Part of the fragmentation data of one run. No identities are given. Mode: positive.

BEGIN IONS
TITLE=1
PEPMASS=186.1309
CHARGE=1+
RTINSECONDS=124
55.9350 4
61.0109 29
62.9900 12
75.0265 19
77.0054 12
79.0213 74
81.0007 6
83.0856 5
84.9602 4
88.0216 14
93.0367 86
95.0160 44
96.9953 4
107.0523 13
145.1044 30
160.9739 3
163.1152 100
164.1185 4
181.1251 5
181.9505 3
END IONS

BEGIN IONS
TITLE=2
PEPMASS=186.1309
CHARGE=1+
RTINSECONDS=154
55.9349 4
61.0108 33
62.9900 15
75.0264 19
77.0056 7
79.0212 69
81.0004 12
83.0858 5
84.9598 4
88.0217 16
93.0368 78
95.0160 33
107.0523 15
121.0680 4
126.0552 3
138.0550 4
145.1042 22
163.1150 100
164.1158 3
181.1248 5
END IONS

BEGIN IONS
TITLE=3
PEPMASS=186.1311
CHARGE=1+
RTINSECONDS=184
56.9681 3
61.0108 34
62.9901 4
75.0265 27
77.0056 7
79.0213 67
81.0005 5
83.0856 4
84.9596 6
88.0216 14
93.0367 69
95.0161 37
96.0152 3
107.0524 5
120.9014 3
132.0013 4
132.0130 3
138.0549 6
145.1045 22
163.1150 100
END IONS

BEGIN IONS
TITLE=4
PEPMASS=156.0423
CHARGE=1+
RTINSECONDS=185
72.9375 37
74.0967 17
90.9478 13
113.9638 57
115.9642 3
130.0629 8
131.9744 30
132.9582 2
150.9689 3
156.0422 100
END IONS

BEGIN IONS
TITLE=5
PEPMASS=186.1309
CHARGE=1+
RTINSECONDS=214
61.0108 21
62.9901 7
75.0262 17
77.0056 6
79.0212 51
81.0004 7
84.9596 5
88.0218 17
93.0367 71
95.0160 44
107.0525 13
126.0544 5
138.0557 6
145.1044 28
163.1151 100
164.1160 4
END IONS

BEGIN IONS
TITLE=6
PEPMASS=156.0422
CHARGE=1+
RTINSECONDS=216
72.9374 46
74.0968 18
90.9478 21
108.9583 3
113.9638 72
114.9650 2
115.9641 7
130.0630 9
131.9744 43
132.9589 3
150.9690 2
156.0422 100
END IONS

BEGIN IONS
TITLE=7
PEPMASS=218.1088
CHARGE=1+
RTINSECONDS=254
202.0779 2
203.0856 26
204.0897 1
218.1091 100
END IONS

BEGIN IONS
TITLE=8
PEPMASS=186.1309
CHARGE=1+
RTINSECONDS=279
51.0182 4
61.0109 23
62.9903 6
75.0264 12
77.0056 6
79.0213 77
81.0004 9
84.9599 9
88.0218 22
93.0368 85
95.0160 42
107.0523 13
138.0553 24
145.1044 21
163.1152 100
181.1273 8
END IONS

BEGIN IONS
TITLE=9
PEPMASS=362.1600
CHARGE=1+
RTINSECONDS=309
52.0313 2
65.0398 2
90.9720 2
137.8872 3
141.9941 3
190.0856 3
204.1021 3
222.1133 4
228.0653 5
246.1131 10
258.1135 3
274.1083 17
306.1352 4
334.1283 11
362.1599 100
END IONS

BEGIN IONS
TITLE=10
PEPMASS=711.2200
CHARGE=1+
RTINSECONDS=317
276.0907 5
316.0858 16
328.0857 4
334.0970 4
370.0604 7
398.0916 100
399.0955 8
416.1021 27
END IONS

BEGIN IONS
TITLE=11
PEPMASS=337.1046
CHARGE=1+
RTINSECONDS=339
51.0104 2
80.0982 3
112.9007 2
125.0887 3
129.0246 3
202.0431 3
224.0015 3
321.0432 3
337.1024 100
END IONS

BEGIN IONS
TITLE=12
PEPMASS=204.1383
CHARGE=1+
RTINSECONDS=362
72.9377 1
84.9597 1
85.9521 1
97.0515 1
113.9639 31
131.9744 14
154.9904 2
189.1158 2
204.1386 100
END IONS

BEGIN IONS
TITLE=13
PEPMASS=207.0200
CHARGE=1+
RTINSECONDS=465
115.9642 100
116.9723 5
133.9748 36
156.9910 3
165.9911 6
184.0018 13
END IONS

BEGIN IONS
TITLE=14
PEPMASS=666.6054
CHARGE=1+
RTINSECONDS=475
153.0036 11
155.0188 23
171.0140 100
232.8256 3
391.3070 14
407.2968 4
476.3859 4
END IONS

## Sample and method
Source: Mus musculus
Instrument: Q Exactive
Study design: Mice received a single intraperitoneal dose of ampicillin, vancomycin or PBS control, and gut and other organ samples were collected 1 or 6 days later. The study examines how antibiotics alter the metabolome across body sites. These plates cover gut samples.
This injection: run type: standard; extract: methanol-water (1:1); method: reverse phase C18, positive ESI, Q Exactive
Dataset: ABX 3D Mouse Plates 1-16
Tags: 3DMouse
Accession: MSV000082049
